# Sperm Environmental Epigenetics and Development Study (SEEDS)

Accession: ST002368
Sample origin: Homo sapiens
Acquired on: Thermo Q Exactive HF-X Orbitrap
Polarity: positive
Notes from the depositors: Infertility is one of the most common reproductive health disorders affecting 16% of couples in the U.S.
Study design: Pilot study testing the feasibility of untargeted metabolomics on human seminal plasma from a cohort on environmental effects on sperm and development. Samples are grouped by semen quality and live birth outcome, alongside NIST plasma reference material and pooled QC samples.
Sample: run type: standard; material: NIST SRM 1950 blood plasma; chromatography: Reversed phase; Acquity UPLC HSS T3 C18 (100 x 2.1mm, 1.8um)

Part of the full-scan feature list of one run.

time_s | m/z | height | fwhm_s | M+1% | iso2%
306 | 129.102 | 1.5e5 | 53 | - | -
308 | 158.118 | 2.1e6 | 6 | - | -
308 | 115.095 | 2.3e5 | 34 | - | -
309 | 136.073 | 2.0e6 | 29 | - | -
311 | 103.095 | 1.9e5 | 34 | - | -
312 | 261.131 | 5.0e6 | 5 | - | -
312 | 164.990 | 1.6e5 | 23 | - | -
314 | 166.985 | 7.3e6 | 17 | - | -
314 | 130.159 | 1.1e6 | 21 | - | -
314 | 124.073 | 1.1e6 | 44 | - | -
314 | 158.097 | 6.0e5 | 15 | - | -
314 | 113.022 | 1.4e5 | 18 | - | -
314 | 120.066 | 1.4e5 | 57 | - | -
314 | 130.982 | 1.2e5 | 9 | - | -
315 | 175.034 | 7.6e6 | 6 | - | -
315 | 127.039 | 1.9e6 | 31 | - | -
315 | 151.073 | 4.7e5 | 64 | - | -
315 | 233.070 | 4.3e5 | 6 | - | -
315 | 108.044 | 1.4e5 | 29 | - | -
315 | 140.032 | 1.4e5 | 26 | - | -
318 | 117.102 | 1.5e5 | 24 | - | -
320 | 172.992 | 1.8e5 | 21 | - | -
320 | 163.006 | 1.2e5 | 15 | - | -
320 | 103.061 | 1.2e5 | 23 | - | -
323 | 116.988 | 4.1e5 | 61 | - | -
323 | 182.079 | 2.9e5 | 23 | - | -
323 | 163.981 | 1.7e5 | 14 | - | -
323 | 198.007 | 1.1e5 | 14 | - | -
324 | 160.097 | 1.2e5 | 11 | - | -
326 | 95.049 | 8.5e5 | 6 | - | -
326 | 109.065 | 7.5e5 | 6 | - | -
326 | 181.072 | 2.3e5 | 96 | - | -
326 | 139.039 | 2.1e5 | 11 | - | -
326 | 116.143 | 1.7e5 | 11 | - | -
326 | 159.113 | 1.5e5 | 17 | - | -
328 | 91.039 | 7.9e6 | 157 | - | -
328 | 150.969 | 7.6e6 | 38 | - | -
328 | 116.984 | 6.8e5 | 41 | - | -
328 | 126.055 | 6.5e5 | 9 | - | -
328 | 107.002 | 2.6e5 | 331 | - | -
328 | 127.087 | 1.5e5 | 15 | - | -
328 | 135.957 | 1.5e5 | 26 | - | -
328 | 105.935 | 1.3e5 | 21 | - | -
328 | 153.055 | 1.3e5 | 26 | - | -
328 | 161.096 | 1.3e5 | 11 | - | -
328 | 139.050 | 1.3e5 | 17 | - | -
329 | 73.065 | 8.2e6 | 131 | - | -
329 | 288.180 | 7.8e5 | 5 | - | -
329 | 99.055 | 1.6e5 | 14 | - | -
329 | 162.016 | 1.6e5 | 96 | - | -
329 | 107.028 | 1.4e5 | 18 | - | -
330 | 113.023 | 1.5e5 | 31 | - | -
332 | 183.099 | 7.2e5 | 14 | - | -
332 | 126.055 | 6.1e5 | 9 | - | -
332 | 174.991 | 4.1e5 | 31 | - | -
332 | 207.063 | 2.9e5 | 9 | - | -
332 | 189.016 | 2.1e5 | 31 | - | -
334 | 166.985 | 8.5e6 | 21 | - | -
334 | 121.989 | 3.0e5 | 470 | - | -
334 | 181.050 | 2.6e5 | 90 | - | -
334 | 199.058 | 2.2e5 | 32 | - | -
334 | 128.082 | 1.7e5 | 17 | - | -
334 | 163.981 | 1.7e5 | 12 | - | -
334 | 142.949 | 1.6e5 | 118 | - | -
334 | 369.351 | 1.5e5 | 27 | - | -
334 | 322.952 | 1.2e5 | 17 | - | -
335 | 116.987 | 9.4e5 | 11 | - | -
335 | 118.124 | 4.5e5 | 15 | - | -
335 | 166.086 | 2.8e5 | 52 | - | -
335 | 160.133 | 1.6e5 | 49 | - | -
337 | 175.034 | 8.4e6 | 6 | - | -
337 | 249.042 | 1.1e6 | 6 | - | -
337 | 225.073 | 2.2e5 | 61 | - | -
337 | 199.094 | 1.4e5 | 12 | - | -
337 | 71.049 | 1.3e5 | 23 | - | -
338 | 123.044 | 8.2e5 | 44 | - | -
338 | 141.091 | 2.8e5 | 44 | - | -
338 | 221.078 | 2.0e5 | 66 | - | -
338 | 131.070 | 1.4e5 | 53 | - | -
338 | 153.066 | 1.3e5 | 24 | - | -
340 | 125.060 | 4.2e5 | 40 | - | -
340 | 201.110 | 1.8e5 | 20 | - | -
341 | 130.050 | 4.7e6 | 6 | - | -
341 | 129.066 | 6.4e5 | 6 | - | -
341 | 136.076 | 5.1e5 | 8 | - | -
341 | 156.081 | 2.4e5 | 9 | - | -
341 | 163.981 | 1.6e5 | 21 | - | -
341 | 193.009 | 1.5e5 | 11 | - | -
341 | 198.082 | 1.4e5 | 18 | - | -
343 | 169.047 | 1.5e6 | 6 | - | -
344 | 126.055 | 5.9e5 | 18 | - | -
344 | 120.066 | 1.4e5 | 40 | - | -
344 | 227.089 | 1.4e5 | 38 | - | -
346 | 143.070 | 2.0e5 | 24 | - | -
346 | 107.028 | 1.4e5 | 12 | - | -
347 | 197.078 | 1.4e6 | 61 | - | -
347 | 235.094 | 8.4e5 | 15 | - | -
347 | 138.990 | 4.2e5 | 378 | - | -
347 | 149.009 | 3.4e5 | 40 | - | -
347 | 152.947 | 1.8e5 | 21 | - | -
347 | 239.058 | 1.7e5 | 112 | - | -
347 | 143.107 | 1.7e5 | 41 | - | -
347 | 140.940 | 1.6e5 | 29 | - | -
349 | 149.003 | 1.6e6 | 27 | - | -
349 | 83.086 | 1.4e5 | 11 | - | -
349 | 129.102 | 1.4e5 | 28 | - | -
350 | 105.040 | 1.3e5 | 9 | - | -
352 | 197.128 | 4.4e6 | 5 | - | -
352 | 156.102 | 2.2e5 | 18 | - | -
352 | 308.936 | 1.4e5 | 23 | - | -
352 | 103.061 | 1.4e5 | 11 | - | -
353 | 305.157 | 4.9e6 | 6 | - | -
353 | 161.012 | 3.4e6 | 147 | - | -
353 | 162.991 | 3.3e6 | 409 | - | -
353 | 185.115 | 2.1e5 | 45 | - | -
355 | 127.039 | 1.2e6 | 38 | - | -
355 | 179.992 | 1.7e5 | 20 | - | -
355 | 142.949 | 1.7e5 | 35 | - | -
355 | 135.003 | 1.5e5 | 31 | - | -
357 | 170.021 | 1.5e6 | 9 | - | -
357 | 148.039 | 5.6e5 | 11 | - | -
357 | 156.100 | 2.3e5 | 403 | - | -
357 | 143.070 | 2.0e5 | 14 | - | -
357 | 149.017 | 1.8e5 | 28 | - | -
357 | 207.966 | 1.7e5 | 37 | - | -
358 | 89.961 | 1.9e5 | 12 | - | -
360 | 82.945 | 1.5e5 | 23 | - | -
360 | 149.057 | 1.4e5 | 15 | - | -
361 | 166.985 | 9.2e6 | 8 | - | -
361 | 150.969 | 6.5e6 | 217 | - | -
361 | 155.068 | 3.4e6 | 6 | - | -
361 | 115.075 | 2.0e6 | 6 | - | -
361 | 149.003 | 1.5e6 | 11 | - | -
361 | 166.086 | 2.3e5 | 100 | - | -
361 | 113.023 | 1.4e5 | 29 | - | -
361 | 193.009 | 1.3e5 | 8 | - | -
363 | 164.990 | 3.5e5 | 40 | - | -
363 | 181.049 | 2.9e5 | 20 | - | -
363 | 99.055 | 1.3e5 | 28 | - | -
364 | 139.075 | 2.7e5 | 17 | - | -
366 | 291.021 | 2.7e6 | 5 | - | -
366 | 195.099 | 2.0e6 | 21 | 10 | -
366 | 201.110 | 1.9e6 | 5 | - | -
366 | 183.063 | 1.1e6 | 18 | - | -
366 | 169.086 | 4.8e5 | 32 | - | -
366 | 143.070 | 2.1e5 | 14 | - | -
366 | 163.981 | 1.8e5 | 12 | - | -
366 | 137.991 | 1.6e5 | 35 | - | -
367 | 139.070 | 2.1e5 | 93 | - | -
367 | 116.143 | 1.8e5 | 14 | - | -
369 | 139.076 | 2.8e5 | 17 | - | -
369 | 155.070 | 1.6e5 | 49 | - | -
369 | 137.001 | 1.5e5 | 34 | - | -
370 | 166.985 | 9.6e6 | 6 | - | -
370 | 191.068 | 1.6e6 | 18 | 10 | -
370 | 143.034 | 8.6e5 | 6 | - | -
370 | 213.110 | 6.3e5 | 12 | - | -
370 | 255.970 | 1.5e5 | 34 | - | -
370 | 215.053 | 1.5e5 | 21 | - | -
370 | 82.026 | 1.5e5 | 46 | - | -
372 | 125.039 | 5.8e6 | 179 | - | -
372 | 122.060 | 3.8e5 | 6 | - | -
372 | 313.143 | 1.7e5 | 31 | - | -
372 | 116.948 | 1.5e5 | 35 | - | -
372 | 154.048 | 1.3e5 | 12 | - | -
373 | 164.981 | 6.4e5 | 67 | - | -
373 | 144.992 | 6.3e5 | 671 | - | -
373 | 126.055 | 5.8e5 | 17 | - | -
373 | 209.115 | 2.1e5 | 21 | - | -
373 | 186.982 | 1.5e5 | 29 | - | -
375 | 143.034 | 8.5e5 | 12 | - | -
375 | 554.880 | 6.2e5 | 8 | - | -
375 | 554.680 | 6.2e5 | 8 | - | -
375 | 183.027 | 1.8e5 | 99 | - | -
375 | 128.082 | 1.5e5 | 14 | - | -
376 | 193.084 | 5.7e6 | 21 | - | -
376 | 127.039 | 1.0e6 | 23 | - | -
376 | 693.098 | 4.7e5 | 8 | - | -
376 | 692.847 | 2.9e5 | 9 | 121 | -
378 | 111.081 | 7.7e5 | 21 | - | -
378 | 555.081 | 2.8e5 | 9 | - | -
378 | 174.128 | 1.7e5 | 144 | - | -
378 | 171.979 | 1.3e5 | 17 | - | -
380 | 127.087 | 1.7e5 | 57 | - | -
381 | 163.005 | 1.6e5 | 83 | - | -
383 | 135.044 | 1.2e6 | 12 | - | -
383 | 123.044 | 6.4e5 | 17 | - | -
383 | 135.003 | 1.7e5 | 9 | - | -
383 | 152.947 | 1.6e5 | 46 | - | -
383 | 156.102 | 1.5e5 | 12 | - | -
383 | 148.002 | 1.3e5 | 9 | - | -
384 | 209.078 | 1.5e6 | 11 | - | -
384 | 194.087 | 4.6e5 | 21 | - | -
384 | 157.026 | 4.5e5 | 21 | - | -
384 | 151.075 | 1.8e5 | 6 | - | -
384 | 213.001 | 1.6e5 | 76 | - | -
386 | 171.099 | 5.0e6 | 18 | 7 | -
386 | 149.003 | 1.7e6 | 23 | - | -
386 | 181.029 | 1.3e6 | 344 | - | -
386 | 143.070 | 1.9e5 | 18 | - | -
386 | 322.952 | 1.7e5 | 18 | - | -
386 | 227.089 | 1.6e5 | 11 | - | -
386 | 117.102 | 1.5e5 | 76 | - | -
386 | 209.033 | 1.5e5 | 9 | - | -
386 | 75.100 | 1.3e5 | 17 | - | -
387 | 167.068 | 1.1e6 | 44 | - | -
387 | 126.055 | 5.4e5 | 11 | - | -
387 | 127.075 | 5.2e5 | 75 | - | -
387 | 140.071 | 2.7e5 | 47 | - | -
387 | 158.081 | 1.5e5 | 29 | - | -
387 | 211.011 | 1.5e5 | 11 | - | -
387 | 164.990 | 1.5e5 | 17 | - | -
389 | 153.055 | 2.9e6 | 6 | - | -
389 | 349.183 | 2.6e6 | 5 | - | -
389 | 183.026 | 1.8e5 | 23 | - | -
390 | 116.984 | 6.1e5 | 32 | - | -
390 | 156.081 | 3.4e5 | 11 | - | -
392 | 146.060 | 2.8e6 | 4 | - | -
392 | 137.059 | 4.1e5 | 14 | - | -
392 | 116.988 | 4.0e5 | 53 | - | -
392 | 118.125 | 2.2e5 | 26 | - | -
392 | 158.118 | 2.0e5 | 23 | - | -
392 | 241.038 | 1.5e5 | 17 | - | -
393 | 160.133 | 5.2e6 | 6 | - | -
393 | 239.125 | 4.4e5 | 9 | - | -
395 | 149.003 | 1.6e6 | 12 | - | -
395 | 170.096 | 3.7e5 | 20 | - | -
395 | 181.049 | 3.3e5 | 23 | - | -
395 | 92.042 | 2.8e5 | 330 | - | -
395 | 139.070 | 2.7e5 | 17 | - | -
396 | 205.084 | 9.0e5 | 11 | - | -
396 | 163.973 | 1.9e5 | 148 | - | -
396 | 612.340 | 1.8e5 | 9 | - | -
396 | 467.874 | 1.8e5 | 32 | - | -
396 | 336.931 | 1.3e5 | 17 | - | -
398 | 183.102 | 2.8e5 | 81 | - | -
398 | 269.136 | 2.8e5 | 6 | - | -
398 | 126.028 | 2.5e5 | 275 | - | -
398 | 163.073 | 1.9e5 | 11 | - | -
398 | 108.959 | 1.7e5 | 12 | - | -
398 | 129.102 | 1.6e5 | 18 | - | -
398 | 162.016 | 1.5e5 | 37 | - | -
399 | 165.089 | 4.0e6 | 11 | 7 | -
399 | 143.107 | 6.8e5 | 14 | - | -
399 | 123.044 | 6.1e5 | 8 | - | -
401 | 207.063 | 2.7e5 | 9 | - | -
401 | 163.005 | 1.9e5 | 21 | - | -
401 | 142.949 | 1.7e5 | 24 | - | -
401 | 140.032 | 1.5e5 | 21 | - | -
402 | 139.076 | 2.9e5 | 18 | - | -
402 | 391.284 | 1.9e5 | 90 | - | -
404 | 215.125 | 2.2e6 | 6 | - | -
404 | 126.055 | 5.7e5 | 12 | - | -
404 | 149.009 | 4.8e5 | 47 | - | -
404 | 384.429 | 3.3e5 | 14 | - | -
405 | 127.035 | 6.1e6 | 163 | - | -
405 | 161.012 | 3.1e6 | 12 | - | -
405 | 183.063 | 9.3e5 | 8 | - | -
405 | 123.044 | 6.0e5 | 14 | - | -
405 | 143.070 | 2.7e5 | 45 | - | -
405 | 185.115 | 2.1e5 | 47 | - | -
405 | 147.077 | 1.6e5 | 54 | - | -
405 | 154.048 | 1.4e5 | 21 | - | -
407 | 84.960 | 9.7e6 | 38 | - | -
407 | 127.039 | 9.9e5 | 265 | - | -
407 | 205.012 | 7.7e5 | 487 | - | -
407 | 99.055 | 1.5e5 | 18 | - | -
407 | 128.082 | 1.3e5 | 18 | - | -
409 | 207.099 | 1.2e6 | 12 | - | -
409 | 116.984 | 8.0e5 | 37 | - | -
409 | 156.102 | 4.9e5 | 8 | - | -
409 | 167.107 | 2.6e5 | 8 | - | -
409 | 116.143 | 1.9e5 | 15 | - | -
409 | 211.011 | 1.6e5 | 17 | - | -
410 | 199.094 | 7.1e5 | 15 | - | -
410 | 181.049 | 2.5e5 | 25 | - | -
410 | 91.095 | 1.7e5 | 47 | - | -
410 | 113.019 | 1.5e5 | 11 | - | -
412 | 196.014 | 1.5e5 | 23 | - | -
412 | 208.990 | 1.4e5 | 9 | - | -
413 | 173.033 | 3.7e5 | 32 | - | -
413 | 163.980 | 2.2e5 | 20 | - | -
413 | 183.026 | 2.0e5 | 49 | - | -
413 | 158.087 | 1.9e5 | 48 | - | -
415 | 125.039 | 5.5e6 | 22 | - | -
415 | 211.094 | 1.3e6 | 22 | - | -
415 | 126.055 | 5.9e5 | 15 | - | -
415 | 179.104 | 4.5e5 | 12 | - | -
415 | 269.136 | 2.6e5 | 8 | - | -
415 | 137.059 | 2.4e5 | 68 | - | -
416 | 152.017 | 7.7e6 | 5 | - | -
416 | 215.125 | 4.5e6 | 11 | 9 | -
416 | 173.999 | 2.0e6 | 5 | - | -
418 | 393.209 | 2.0e6 | 5 | - | -
418 | 139.076 | 2.7e5 | 8 | - | -
419 | 185.029 | 1.4e5 | 25 | - | -
421 | 91.039 | 7.9e6 | 25 | - | -
421 | 300.217 | 3.8e6 | 5 | - | -
421 | 227.089 | 2.2e5 | 25 | - | -
421 | 123.055 | 1.8e5 | 40 | - | -
422 | 151.005 | 9.3e6 | 15 | - | -
422 | 73.065 | 7.6e6 | 22 | - | -
422 | 174.991 | 3.3e5 | 122 | - | -
422 | 181.049 | 3.0e5 | 25 | - | -
422 | 174.000 | 2.1e5 | 59 | - | -
422 | 249.110 | 1.9e5 | 39 | - | -
422 | 89.940 | 1.6e5 | 31 | - | -
422 | 160.133 | 1.5e5 | 12 | - | -
424 | 149.016 | 5.0e5 | 20 | - | -
424 | 158.118 | 1.4e5 | 34 | - | -
424 | 153.055 | 1.4e5 | 11 | - | -
425 | 207.063 | 2.6e5 | 12 | - | -
425 | 153.066 | 1.4e5 | 18 | - | -
427 | 193.084 | 7.4e6 | 11 | 9 | -
427 | 149.003 | 1.4e6 | 11 | - | -
427 | 153.091 | 1.0e6 | 9 | - | -
427 | 189.052 | 1.0e6 | 8 | - | -
427 | 171.102 | 8.2e5 | 11 | - | -
427 | 111.044 | 8.1e5 | 11 | - | -
427 | 126.055 | 5.2e5 | 15 | - | -
427 | 141.091 | 4.8e5 | 34 | - | -
427 | 167.104 | 4.4e5 | 12 | - | -
427 | 83.049 | 3.7e5 | 11 | - | -
427 | 173.025 | 2.8e5 | 22 | - | -
427 | 163.073 | 2.8e5 | 29 | - | -
427 | 173.033 | 2.5e5 | 32 | - | -
427 | 226.951 | 2.2e5 | 40 | - | -
427 | 137.059 | 2.1e5 | 54 | - | -
427 | 163.981 | 1.9e5 | 23 | - | -
427 | 136.048 | 1.8e5 | 21 | - | -
427 | 168.063 | 1.6e5 | 17 | - | -
427 | 158.081 | 1.4e5 | 23 | - | -
427 | 90.948 | 1.4e5 | 9 | - | -
428 | 213.110 | 1.3e6 | 8 | - | -
428 | 177.089 | 2.2e5 | 32 | - | -
428 | 117.935 | 1.7e5 | 31 | - | -
428 | 129.102 | 1.7e5 | 12 | - | -
430 | 221.115 | 3.9e5 | 14 | - | -
431 | 151.005 | 9.5e6 | 5 | - | -
431 | 161.012 | 3.2e6 | 42 | - | -
431 | 211.144 | 2.4e6 | 9 | - | -
431 | 163.060 | 2.0e5 | 74 | - | -
431 | 152.947 | 1.6e5 | 29 | - | -
431 | 140.115 | 1.5e5 | 48 | - | -
431 | 203.993 | 1.5e5 | 15 | - | -
433 | 160.076 | 7.2e5 | 8 | - | -
433 | 251.006 | 3.9e5 | 292 | - | -
433 | 231.048 | 1.7e5 | 51 | - | -
433 | 184.973 | 1.6e5 | 19 | - | -
433 | 313.143 | 1.5e5 | 12 | - | -
433 | 185.029 | 1.5e5 | 8 | - | -
435 | 210.110 | 1.3e6 | 6 | - | -
435 | 235.094 | 6.8e5 | 8 | - | -
435 | 149.016 | 3.8e5 | 26 | - | -
435 | 167.107 | 1.8e5 | 22 | - | -
436 | 122.975 | 1.9e6 | 81 | - | -
436 | 217.032 | 3.9e5 | 366 | - | -
436 | 248.034 | 1.5e5 | 23 | - | -
438 | 221.078 | 1.2e6 | 6 | - | -
438 | 135.033 | 5.6e5 | 20 | - | -
438 | 213.001 | 1.9e5 | 39 | - | -
439 | 217.107 | 1.4e6 | 6 | - | -
439 | 173.081 | 4.8e5 | 6 | - | -
439 | 109.065 | 2.2e5 | 30 | - | -
439 | 155.070 | 2.2e5 | 20 | - | -
441 | 172.133 | 5.3e5 | 9 | - | -
441 | 126.055 | 5.1e5 | 9 | - | -
441 | 251.089 | 4.5e5 | 5 | - | -
441 | 308.936 | 2.2e5 | 66 | - | -
441 | 255.970 | 1.9e5 | 39 | - | -
442 | 194.115 | 2.1e6 | 8 | - | -
442 | 226.141 | 1.2e6 | 9 | - | -
442 | 167.058 | 1.3e5 | 20 | - | -
444 | 84.960 | 9.8e6 | 28 | - | -
444 | 437.236 | 1.6e6 | 5 | - | -
444 | 187.058 | 2.3e5 | 137 | - | -
444 | 172.037 | 1.7e5 | 14 | - | -
444 | 160.133 | 1.4e5 | 14 | - | -
445 | 102.970 | 2.6e6 | 45 | - | -
445 | 153.034 | 1.7e6 | 430 | - | -
445 | 149.003 | 1.4e6 | 16 | - | -
445 | 164.987 | 7.7e5 | 11 | - | -
445 | 146.060 | 4.2e5 | 8 | - | -
447 | 127.035 | 6.8e6 | 70 | - | -
447 | 125.039 | 5.4e6 | 205 | - | -
447 | 175.026 | 2.2e6 | 385 | - | -
447 | 199.094 | 9.3e5 | 9 | - | -
447 | 195.018 | 7.4e5 | 471 | - | -
447 | 123.044 | 6.3e5 | 79 | - | -
447 | 135.033 | 5.6e5 | 17 | - | -
447 | 141.003 | 5.5e5 | 384 | - | -
447 | 191.000 | 1.9e5 | 100 | - | -
447 | 107.028 | 1.9e5 | 119 | - | -
447 | 226.962 | 1.8e5 | 42 | - | -
447 | 140.071 | 1.6e5 | 66 | - | -
447 | 176.128 | 1.6e5 | 29 | - | -
449 | 120.081 | 5.8e5 | 16 | - | -
449 | 157.002 | 1.9e5 | 36 | - | -
450 | 223.094 | 8.1e5 | 25 | - | -
450 | 285.131 | 2.8e5 | 6 | - | -
